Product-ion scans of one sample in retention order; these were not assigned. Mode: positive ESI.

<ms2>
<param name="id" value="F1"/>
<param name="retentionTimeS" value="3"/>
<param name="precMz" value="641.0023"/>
<mz_array>582.0104 602.0252 603.0312 622.0267</mz_array>
<intensity_array>243 1000 241 191</intensity_array>
</ms2>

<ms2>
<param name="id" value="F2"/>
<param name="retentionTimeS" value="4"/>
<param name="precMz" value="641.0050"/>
<mz_array>297.4899 602.0222</mz_array>
<intensity_array>285 1000</intensity_array>
</ms2>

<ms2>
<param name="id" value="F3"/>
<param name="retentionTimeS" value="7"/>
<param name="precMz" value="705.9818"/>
<mz_array>602.0219 622.0287 644.0109 645.0139 685.9752 705.9802</mz_array>
<intensity_array>211 64 1000 134 45 285</intensity_array>
</ms2>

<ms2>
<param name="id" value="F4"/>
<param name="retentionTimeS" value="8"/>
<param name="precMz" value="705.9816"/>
<mz_array>582.0123 602.0290 644.0103 645.0161 685.9685 705.9861</mz_array>
<intensity_array>63 231 1000 139 68 568</intensity_array>
</ms2>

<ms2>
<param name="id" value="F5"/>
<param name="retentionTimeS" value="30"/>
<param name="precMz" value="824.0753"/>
<mz_array>186.0906 203.0525 203.1391 204.0555 205.0603 221.0612 365.1023 529.0278 622.0302 644.0097 645.0153 646.0269</mz_array>
<intensity_array>29 1000 33 124 17 14 27 16 41 555 105 16</intensity_array>
</ms2>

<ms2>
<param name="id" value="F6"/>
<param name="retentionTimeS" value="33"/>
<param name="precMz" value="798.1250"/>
<mz_array>160.0757 161.0778 162.0802 177.1019 178.1061 622.0278 623.0312 705.9875</mz_array>
<intensity_array>1000 125 14 140 24 173 23 12</intensity_array>
</ms2>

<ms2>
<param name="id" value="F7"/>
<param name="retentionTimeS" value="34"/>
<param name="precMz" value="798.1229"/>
<mz_array>160.0755 161.0807 177.1021 203.0522 210.0516 622.0288 623.0355</mz_array>
<intensity_array>1000 148 183 19 20 127 30</intensity_array>
</ms2>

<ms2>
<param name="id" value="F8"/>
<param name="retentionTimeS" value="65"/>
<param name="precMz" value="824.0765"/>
<mz_array>135.0028 203.0532 204.0567 644.0109 645.0120</mz_array>
<intensity_array>51 1000 105 556 91</intensity_array>
</ms2>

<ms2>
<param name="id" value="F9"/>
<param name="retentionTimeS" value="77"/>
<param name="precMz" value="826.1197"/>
<mz_array>134.9997 146.0583 188.0698 189.0726 203.0523 203.0883 204.0558 205.0955 206.0983 209.0782 249.0612 540.0042 621.9610 622.0283 622.1509 623.0341 624.0415 644.0195 645.0085</mz_array>
<intensity_array>15 35 295 43 178 12 16 91 10 10 27 15 17 1000 10 183 27 98 22</intensity_array>
</ms2>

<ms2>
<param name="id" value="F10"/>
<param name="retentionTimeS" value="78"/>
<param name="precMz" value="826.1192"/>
<mz_array>135.0028 146.0601 159.0933 188.0708 189.0726 203.0521 204.0541 205.0974 206.1024 249.0625 540.0250 621.9234 622.0291 623.0329 624.0386 644.0090 645.0181</mz_array>
<intensity_array>17 54 19 299 29 231 23 117 22 24 14 14 1000 172 37 215 24</intensity_array>
</ms2>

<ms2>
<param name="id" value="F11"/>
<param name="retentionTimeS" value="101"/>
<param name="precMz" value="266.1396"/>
<mz_array>117.0339 134.0351 135.0453 145.0286 146.0342 154.9399 163.0377 164.0363 177.0534 178.0596 206.0796 207.0649</mz_array>
<intensity_array>124 74 111 523 65 60 1000 50 382 47 71 812</intensity_array>
</ms2>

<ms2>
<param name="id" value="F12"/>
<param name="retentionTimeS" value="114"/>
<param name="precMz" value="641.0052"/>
<mz_array>298.4869 328.1369 535.7871 602.0246</mz_array>
<intensity_array>206 214 281 1000</intensity_array>
</ms2>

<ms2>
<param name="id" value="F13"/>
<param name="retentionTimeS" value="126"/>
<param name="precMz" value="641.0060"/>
<mz_array>602.0194</mz_array>
<intensity_array>1000</intensity_array>
</ms2>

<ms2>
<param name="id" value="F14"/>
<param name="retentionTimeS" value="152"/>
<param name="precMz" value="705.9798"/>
<mz_array>135.0032 602.0277 622.0290 644.0099 645.0182 690.0043 705.9844</mz_array>
<intensity_array>58 278 50 1000 151 46 263</intensity_array>
</ms2>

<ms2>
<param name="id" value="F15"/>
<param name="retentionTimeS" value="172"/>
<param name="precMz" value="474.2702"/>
<mz_array>107.0863 116.0725 121.1028 127.0371 127.0740 129.1023 145.1021 147.0803 149.0949 163.1120 165.0936 167.1061 173.0954 179.1088 191.1054 192.1221 209.1135 220.1185 223.1365 235.1335 251.0906 252.0926 253.1439 254.1468 298.1654 316.1776 472.2137 474.2703</mz_array>
<intensity_array>40 29 31 60 42 29 43 68 130 47 55 123 43 27 225 82 62 47 39 104 662 51 379 31 45 65 46 1000</intensity_array>
</ms2>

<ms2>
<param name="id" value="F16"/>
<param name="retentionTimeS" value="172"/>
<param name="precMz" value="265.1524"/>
<mz_array>72.0816 73.0826 105.0708 110.0749 117.0333 120.0801 121.0674 122.0674 131.0838 145.0280 146.0330 149.0606 161.0993 161.1348 177.0538 178.0560 178.9264</mz_array>
<intensity_array>371 54 61 80 124 520 96 60 53 1000 129 177 79 58 927 95 51</intensity_array>
</ms2>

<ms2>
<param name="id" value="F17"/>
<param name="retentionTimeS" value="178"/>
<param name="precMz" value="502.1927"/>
<mz_array>121.0271 160.0618 161.0642 188.0905 202.1087 203.1109 220.1192 221.1210 502.1923</mz_array>
<intensity_array>38 250 12 10 402 74 1000 95 314</intensity_array>
</ms2>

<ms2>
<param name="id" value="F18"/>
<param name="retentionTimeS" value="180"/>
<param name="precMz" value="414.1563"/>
<mz_array>72.0808 99.0440 105.0682 107.0494 117.0723 131.0864 136.0622 140.0686 147.0806 149.0942 162.0422 173.0954 189.0891 191.1070 235.1320 236.1353 257.1146 258.1173 259.1322 275.1252 276.1284 277.1389 280.0774 280.1909 281.0971 302.1646 355.0793 414.1565</mz_array>
<intensity_array>18 15 15 54 15 20 51 27 32 69 22 14 27 35 189 37 40 16 15 1000 169 54 63 30 16 19 58 448</intensity_array>
</ms2>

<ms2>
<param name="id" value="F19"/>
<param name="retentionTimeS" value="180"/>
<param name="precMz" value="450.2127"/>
<mz_array>86.0962 120.0819 136.0739 140.0699 151.0378 152.0417 194.1173 195.0650 196.0685 207.0678 221.1222 233.1260 251.1351 269.1516 270.1528 287.1561 349.1378 391.1400 392.1359 450.2082</mz_array>
<intensity_array>13 15 19 20 189 21 18 1000 162 11 11 13 20 28 12 13 11 52 20 25</intensity_array>
</ms2>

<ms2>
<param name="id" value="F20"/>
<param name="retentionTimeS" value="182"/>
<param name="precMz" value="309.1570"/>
<mz_array>129.0260 146.0346 147.0437 147.0791 151.0394 163.1116 169.0459 173.0516 175.0396 181.0505 182.0534 184.0622 188.0472 198.0597 204.0688 207.0645 225.0764 226.0805 231.0629 242.0594 251.0913 253.1445 259.0694 260.0659 263.0738 271.0992 275.0902 276.0925</mz_array>
<intensity_array>449 45 148 100 243 103 103 202 106 602 109 68 65 62 51 67 644 99 237 56 211 193 48 179 76 53 1000 125</intensity_array>
</ms2>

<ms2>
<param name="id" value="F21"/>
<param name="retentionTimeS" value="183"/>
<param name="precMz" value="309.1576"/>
<mz_array>104.1068 125.0610 129.0255 131.0507 146.0370 147.0417 151.0383 153.0506 160.0493 164.0470 169.0503 173.0518 175.0393 181.0495 182.0495 225.0749 226.0789 231.0651 232.0666 242.0573 251.0901 253.1436 260.0663 263.0706 274.0472 275.0909 276.0941 280.1230</mz_array>
<intensity_array>45 59 338 47 71 48 276 66 72 48 72 288 80 792 75 871 78 392 51 94 161 61 189 64 58 1000 183 88</intensity_array>
</ms2>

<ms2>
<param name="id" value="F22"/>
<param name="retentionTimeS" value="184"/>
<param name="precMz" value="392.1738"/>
<mz_array>83.0487 84.0820 107.0502 119.0853 120.0797 129.0684 129.1008 131.0841 135.0788 145.1030 147.0819 149.0952 152.0575 163.1127 164.0561 165.0920 173.0956 191.1058 192.1104 209.1173 211.1323 235.1331 245.1130 253.1433 254.1473 294.2063 312.2172 313.2210</mz_array>
<intensity_array>25 25 40 34 24 19 24 48 38 43 35 111 42 49 21 44 39 160 45 37 24 98 35 589 81 62 1000 211</intensity_array>
</ms2>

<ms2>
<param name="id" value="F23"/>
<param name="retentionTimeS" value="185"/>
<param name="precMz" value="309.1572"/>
<mz_array>86.0968 99.0429 104.1070 123.0339 129.0258 146.0349 151.0393 153.0529 169.0516 173.0517 181.0493 182.0518 188.0475 216.0405 220.0359 225.0757 226.0792 231.0657 232.0708 242.0566 251.0899 260.0678 261.0712 274.0467 275.0584 275.0910 276.0940 280.1197</mz_array>
<intensity_array>40 50 38 39 597 50 296 74 75 266 692 74 55 41 38 936 112 340 46 113 107 276 55 50 54 1000 193 79</intensity_array>
</ms2>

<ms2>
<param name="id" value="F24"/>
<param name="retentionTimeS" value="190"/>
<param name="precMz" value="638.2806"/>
<mz_array>177.0544 221.0806 222.0843 223.0874 579.2059 580.2096 581.2110 602.0220 638.2788</mz_array>
<intensity_array>42 1000 148 18 248 73 17 24 186</intensity_array>
</ms2>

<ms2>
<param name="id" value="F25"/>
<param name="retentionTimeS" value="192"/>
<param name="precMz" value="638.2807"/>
<mz_array>177.0539 221.0808 222.0850 223.0861 579.2086 580.2103 581.2060 602.0184 638.2797</mz_array>
<intensity_array>41 1000 143 21 197 63 18 29 231</intensity_array>
</ms2>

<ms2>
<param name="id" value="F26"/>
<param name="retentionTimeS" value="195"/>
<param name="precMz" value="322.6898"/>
<mz_array>84.0447 86.0972 112.0858 120.0804 127.0870 129.1011 134.0396 137.0621 139.0520 150.0311 163.0391 165.0543 170.0484 175.1185 181.0529 183.1105 193.0497 194.0516 208.0349 223.0626 234.0538 237.0398 252.0650 253.0890 265.0717 267.0852 276.1320 288.2025</mz_array>
<intensity_array>71 51 35 33 47 78 33 38 44 86 64 226 39 119 78 56 1000 56 42 54 91 71 132 65 75 362 34 58</intensity_array>
</ms2>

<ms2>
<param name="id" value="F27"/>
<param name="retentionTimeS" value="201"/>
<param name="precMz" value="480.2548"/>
<mz_array>113.0598 136.0742 150.0918 181.0489 186.0733 197.1253 198.1127 201.1237 216.1233 217.1294 219.1360 225.0758 226.0798 234.1355 237.1196 245.0944 249.1231 265.1195 267.1342 277.1169 285.1449 297.1446 327.1551 379.1986 396.2133 397.2148 426.2229 444.2363</mz_array>
<intensity_array>31 77 40 112 38 42 53 61 272 34 37 1000 188 70 122 31 55 44 50 41 82 118 51 42 163 94 120 41</intensity_array>
</ms2>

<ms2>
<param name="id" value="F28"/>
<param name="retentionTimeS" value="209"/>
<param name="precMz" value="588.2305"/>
<mz_array>160.0614 175.0407 202.1085 203.1115 207.0656 220.1194 221.1219 382.1716 383.1716 588.2294</mz_array>
<intensity_array>145 12 390 51 51 1000 146 58 12 575</intensity_array>
</ms2>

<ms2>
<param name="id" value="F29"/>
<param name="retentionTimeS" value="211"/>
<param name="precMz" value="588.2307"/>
<mz_array>86.0983 116.0691 129.1042 148.0641 160.0609 173.0909 175.0391 202.1090 203.1100 207.0658 220.1193 221.0906 221.1210 222.1189 227.0870 233.1487 251.0885 288.1581 294.1461 346.9502 382.1757 426.1655 433.9926 504.2076 558.0251 586.0364 586.2652 588.2292</mz_array>
<intensity_array>13 18 21 13 136 15 13 389 69 56 1000 13 122 13 13 14 15 14 16 13 46 14 13 13 40 13 13 454</intensity_array>
</ms2>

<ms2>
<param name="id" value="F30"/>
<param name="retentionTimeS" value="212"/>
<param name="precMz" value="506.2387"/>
<mz_array>86.0967 133.0425 134.0465 135.0380 136.0748 140.0679 157.0952 169.1315 175.0370 177.0538 184.0735 197.1294 206.0569 207.0663 208.0688 209.0713 221.0807 222.0847 224.0915 242.1023 279.1328 284.1623 295.0939 297.0945 383.1790 447.1661 503.1878 506.2386</mz_array>
<intensity_array>23 72 39 56 31 19 23 24 37 89 40 19 30 110 58 29 1000 160 95 76 20 20 22 24 19 60 28 24</intensity_array>
</ms2>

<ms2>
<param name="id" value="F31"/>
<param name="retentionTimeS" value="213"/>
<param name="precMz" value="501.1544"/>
<mz_array>86.0953 91.0226 116.0707 119.0490 129.1016 133.0428 134.0442 135.0381 145.0265 147.0436 148.0604 175.0385 176.0419 177.0532 207.0650 208.0668 209.0699 221.0806 225.0745 251.0879 295.0948 323.0843 351.1093 352.1084 369.1194 370.1319 382.1729 501.1518</mz_array>
<intensity_array>13 12 25 45 48 988 67 46 15 78 18 391 44 30 1000 120 12 91 21 12 47 11 64 22 19 12 29 144</intensity_array>
</ms2>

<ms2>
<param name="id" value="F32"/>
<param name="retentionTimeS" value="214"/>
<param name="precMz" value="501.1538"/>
<mz_array>70.0675 86.0970 91.0235 91.0541 102.0572 119.0487 132.1012 133.0431 134.0453 135.0402 147.0451 175.0385 176.0430 177.0557 187.1110 197.1280 207.0656 208.0685 215.1399 221.0793 230.1417 231.0991 243.1350 244.1405 261.1460 295.0971 351.1053 501.1554</mz_array>
<intensity_array>30 98 26 24 25 44 111 1000 39 50 35 312 66 130 23 47 928 56 107 110 32 32 229 38 49 65 27 217</intensity_array>
</ms2>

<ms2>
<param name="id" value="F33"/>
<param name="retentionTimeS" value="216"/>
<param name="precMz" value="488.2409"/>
<mz_array>86.0971 127.0857 136.0758 137.0590 148.0613 155.0831 155.1191 169.0995 202.1085 216.0982 220.1194 229.2005 231.0699 244.0944 251.0714 261.0763 263.1374 265.0845 275.0919 320.1627 326.1115 383.1153 414.1315 429.1549 430.1588 431.1606 464.2572 486.1990</mz_array>
<intensity_array>21 22 30 23 141 24 34 31 46 27 187 33 19 31 42 19 47 91 38 22 22 21 56 1000 248 42 26 273</intensity_array>
</ms2>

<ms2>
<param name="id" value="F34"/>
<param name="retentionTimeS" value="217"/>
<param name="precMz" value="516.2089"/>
<mz_array>84.0784 133.0596 135.0440 136.0474 136.0595 137.0479 148.0616 149.0638 153.0538 160.0611 161.0616 162.0758 169.0971 177.0546 185.0814 202.1083 203.1118 215.1402 220.1194 221.1224 262.1307 279.0879 516.2086</mz_array>
<intensity_array>6 7 235 31 25 8 443 36 12 67 8 8 6 6 6 233 35 6 543 75 7 8 1000</intensity_array>
</ms2>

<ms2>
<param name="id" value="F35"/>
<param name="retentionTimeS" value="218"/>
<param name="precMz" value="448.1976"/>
<mz_array>70.0649 86.0966 107.0487 110.0718 120.0812 129.1031 136.0750 147.0434 147.0765 151.0378 152.0435 157.1335 195.0647 196.0687 197.0694 201.1250 208.0711 236.1069 251.0926 254.0990 304.1317 359.1115 375.1183 389.1247 390.1280 390.1723 391.1228 391.2538</mz_array>
<intensity_array>15 29 21 41 20 24 18 13 20 225 50 14 1000 117 18 17 25 15 15 18 22 38 14 310 72 14 14 15</intensity_array>
</ms2>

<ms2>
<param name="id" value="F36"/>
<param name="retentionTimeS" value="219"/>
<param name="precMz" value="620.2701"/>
<mz_array>269.9371 289.9442 291.9393 329.9599 331.9536 351.9603 353.9535 373.9634 381.1342 382.1374 393.9701 395.9660 399.1439 413.9779 415.9734 455.9871 457.9879 475.9927 477.9892 478.9913 540.0056 541.0098 543.1863 558.0170 559.0189 561.1957 562.1981 620.2698</mz_array>
<intensity_array>41 68 37 37 117 80 42 38 153 36 217 35 39 130 135 187 57 201 354 50 1000 105 60 322 37 121 43 96</intensity_array>
</ms2>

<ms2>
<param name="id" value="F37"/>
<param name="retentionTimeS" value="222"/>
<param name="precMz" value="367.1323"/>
<mz_array>161.0610 167.0696 175.0369 176.0168 177.0009 178.0609 186.0143 193.0200 204.0124 206.0559 207.0618 208.0430 209.0243 218.0565 232.0067 233.0101 234.0059 236.0376 237.0236 249.0770 251.0912 264.0320 265.0342 281.0461 308.0587 309.0625 310.0601 367.1338</mz_array>
<intensity_array>15 122 20 58 32 92 25 23 43 44 19 15 17 16 204 43 21 117 23 33 22 36 15 37 1000 158 42 80</intensity_array>
</ms2>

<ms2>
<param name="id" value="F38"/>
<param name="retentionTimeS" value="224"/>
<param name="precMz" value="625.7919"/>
<mz_array>289.9439 331.9528 351.9588 353.9557 373.9658 393.9700 413.9765 415.9723 416.9699 455.9863 456.9911 457.2032 457.9877 475.9927 476.9975 477.9906 478.9939 535.7624 536.2631 540.0057 541.0112 542.0131 558.0177 559.0209 622.0287 623.0317 624.0337</mz_array>
<intensity_array>16 22 18 10 13 37 18 26 14 22 17 12 17 34 19 48 28 39 19 103 83 15 32 27 520 1000 161</intensity_array>
</ms2>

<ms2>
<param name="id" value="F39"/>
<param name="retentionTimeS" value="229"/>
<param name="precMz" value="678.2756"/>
<mz_array>163.0378 175.0352 207.0660 208.0667 251.0912 252.0956 253.0953 310.1648 351.1075 369.1195 552.2761 622.0318 661.3382 678.2717</mz_array>
<intensity_array>35 36 344 57 1000 149 30 83 84 131 40 34 29 153</intensity_array>
</ms2>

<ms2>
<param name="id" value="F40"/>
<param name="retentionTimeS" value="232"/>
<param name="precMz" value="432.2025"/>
<mz_array>86.0976 116.0693 146.0363 173.1276 203.0960 225.0206 251.0695 251.1041 265.0841 268.0732 279.1018 281.0820 283.0951 290.0818 291.0649 296.1056 311.0921 315.0853 340.0919 343.1189 344.1181 348.1245 355.1180 356.1212 362.1350 373.1281 374.1304 419.1981</mz_array>
<intensity_array>114 63 58 58 71 68 64 62 97 84 95 106 122 77 154 76 85 108 83 371 69 393 1000 281 62 361 113 111</intensity_array>
</ms2>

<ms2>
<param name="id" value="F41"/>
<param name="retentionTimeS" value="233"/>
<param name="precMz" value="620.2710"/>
<mz_array>269.9364 289.9438 290.9292 291.9374 329.9588 331.9543 333.9515 351.9601 353.9557 369.1344 381.1338 382.1374 383.1453 393.9710 399.1443 413.9776 415.9725 455.9874 457.9848 475.9933 477.9901 478.9883 540.0067 541.0086 558.0176 561.1960 562.2001 620.2697</mz_array>
<intensity_array>56 76 43 41 44 126 36 81 57 53 885 236 56 212 43 156 122 185 65 231 391 37 1000 110 340 484 147 208</intensity_array>
</ms2>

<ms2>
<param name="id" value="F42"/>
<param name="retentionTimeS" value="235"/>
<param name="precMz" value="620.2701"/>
<mz_array>125.9913 195.0649 269.9379 289.9438 290.9267 309.9525 329.9587 331.9539 351.9600 353.9565 373.9648 381.1334 382.1383 393.9711 395.9682 413.9771 415.9725 455.9885 457.9818 475.9938 477.9891 478.9888 540.0058 541.0087 558.0157 561.1949 562.1998 620.2700</mz_array>
<intensity_array>42 83 34 54 42 34 35 99 76 33 31 332 79 207 32 115 124 156 41 211 390 46 1000 100 302 155 58 58</intensity_array>
</ms2>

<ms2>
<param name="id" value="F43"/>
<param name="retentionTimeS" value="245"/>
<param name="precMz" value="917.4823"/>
<mz_array>226.1199 227.1247 249.1198 279.1352 315.1580 355.1596 356.1667 357.1742 426.2376 454.2278 455.2332 568.2896 585.3247 586.3239 587.3326 603.2781 624.3375 633.2902 702.3459 732.3561 733.3668 750.3745 833.4433 863.4471 864.4564 899.4708 900.4816 917.4771</mz_array>
<intensity_array>323 87 69 157 79 647 95 71 69 433 111 74 1000 307 114 135 68 268 87 206 175 82 107 308 145 199 151 196</intensity_array>
</ms2>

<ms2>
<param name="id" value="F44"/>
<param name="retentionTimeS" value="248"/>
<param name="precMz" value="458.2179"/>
<mz_array>137.0598 161.0587 162.0663 217.0990 245.0967 249.0921 262.0999 273.0906 277.0861 277.1216 278.0902 290.0938 291.1021 294.0901 305.0818 305.1166 307.0988 309.1126 349.1074 366.1085 369.1342 370.1357 381.1335 382.1364 383.1396 399.1435 400.1471 458.2206</mz_array>
<intensity_array>45 38 28 27 40 38 48 34 88 39 28 46 45 48 25 38 31 130 39 101 331 66 1000 278 43 316 97 40</intensity_array>
</ms2>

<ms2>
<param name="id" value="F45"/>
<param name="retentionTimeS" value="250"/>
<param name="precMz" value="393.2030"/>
<mz_array>84.0453 86.0958 107.0498 112.0876 119.0487 120.0782 147.0439 157.1089 166.0853 175.0386 175.1154 176.0425 181.0620 207.0647 236.0691 251.0452 251.0915 252.0948 253.0987 253.1633 288.2032 298.1846 305.1609 322.1878</mz_array>
<intensity_array>13 33 15 18 16 21 21 11 14 76 11 15 17 109 35 13 1000 131 14 17 21 11 30 12</intensity_array>
</ms2>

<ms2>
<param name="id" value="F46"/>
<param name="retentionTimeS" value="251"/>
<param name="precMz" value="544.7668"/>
<mz_array>93.0684 100.0764 127.0370 129.1050 146.0581 149.1314 157.0992 161.1324 163.0563 174.0541 183.1462 188.0701 195.0631 205.1001 230.1409 251.0961 255.2149 430.3383 457.2060 457.7065 458.2055 512.2441 526.7614 535.7601 536.2617 536.7640 537.2682 544.7653</mz_array>
<intensity_array>30 28 41 36 141 29 29 102 27 29 29 89 27 36 27 32 51 40 390 200 48 27 33 1000 465 155 50 55</intensity_array>
</ms2>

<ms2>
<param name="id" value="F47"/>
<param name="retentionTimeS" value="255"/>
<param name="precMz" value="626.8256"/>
<mz_array>130.0867 136.0764 217.1332 221.1299 227.1083 245.1276 249.1273 249.1603 269.1530 277.1526 331.9520 394.9784 395.9699 415.9792 416.9742 475.9936 476.9951 478.0025 540.0044 541.0120 542.0089 560.0229 584.8006 622.0257 622.9609 623.0302 624.0333 625.0361</mz_array>
<intensity_array>24 39 47 29 26 22 20 38 28 25 20 23 23 20 24 28 45 27 45 47 73 29 19 51 19 477 1000 138</intensity_array>
</ms2>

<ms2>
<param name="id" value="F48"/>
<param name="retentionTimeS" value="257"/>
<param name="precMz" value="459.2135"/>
<mz_array>85.0265 107.0478 175.0396 183.0652 184.0745 207.0652 211.0948 227.1762 251.0916 252.0961 310.1385 311.1359 312.1177 381.1349 382.1335 399.1437 457.2052 459.2148</mz_array>
<intensity_array>28 53 90 49 162 97 90 29 1000 204 36 32 29 151 35 39 34 31</intensity_array>
</ms2>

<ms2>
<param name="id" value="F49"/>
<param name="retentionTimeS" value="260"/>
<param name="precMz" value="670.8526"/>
<mz_array>72.0820 110.0712 136.0742 155.0806 156.0796 173.1279 201.1228 202.1281 217.1344 233.1303 235.1435 245.1283 270.1194 300.1918 301.1928 317.6652 337.2196 365.2182 377.0959 440.2336 474.2873 480.2592 502.2752 521.2620 537.2817 623.0289 634.3311 635.3339</mz_array>
<intensity_array>94 117 252 178 99 788 1000 158 293 113 125 158 437 594 154 82 128 136 95 93 91 89 238 86 127 137 737 314</intensity_array>
</ms2>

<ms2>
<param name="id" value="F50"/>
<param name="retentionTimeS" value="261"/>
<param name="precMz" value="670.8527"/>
<mz_array>110.0702 120.0826 136.0742 173.1284 201.1228 202.1275 203.1259 217.1300 245.1293 252.1363 253.1041 261.1238 270.1216 300.1903 301.1936 337.2224 365.2298 366.2180 377.0974 405.2250 474.2802 480.2440 502.2795 521.2626 522.2668 622.0334 634.3270 635.3384</mz_array>
<intensity_array>157 94 142 565 1000 91 77 109 104 102 65 65 334 374 75 158 67 65 126 70 121 71 120 126 77 130 407 153</intensity_array>
</ms2>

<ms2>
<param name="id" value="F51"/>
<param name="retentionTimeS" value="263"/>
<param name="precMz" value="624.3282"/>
<mz_array>331.9533 351.9601 393.9706 413.9771 415.9724 455.9887 475.9944 477.9894 540.0057 541.0098 558.0163 622.0287</mz_array>
<intensity_array>14 10 28 18 16 24 25 46 123 14 39 1000</intensity_array>
</ms2>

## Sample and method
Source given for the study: food metagenome
Acquired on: maXis
Study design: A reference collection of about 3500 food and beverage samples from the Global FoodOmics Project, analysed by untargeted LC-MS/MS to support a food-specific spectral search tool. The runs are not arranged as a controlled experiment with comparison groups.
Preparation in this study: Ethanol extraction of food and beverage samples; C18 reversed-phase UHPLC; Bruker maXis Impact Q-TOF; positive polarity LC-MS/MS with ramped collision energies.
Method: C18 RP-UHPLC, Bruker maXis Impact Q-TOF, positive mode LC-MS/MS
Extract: ethanol
Material: food and beverage
Dataset: Global Foodomics dataset 3500
Keywords: food
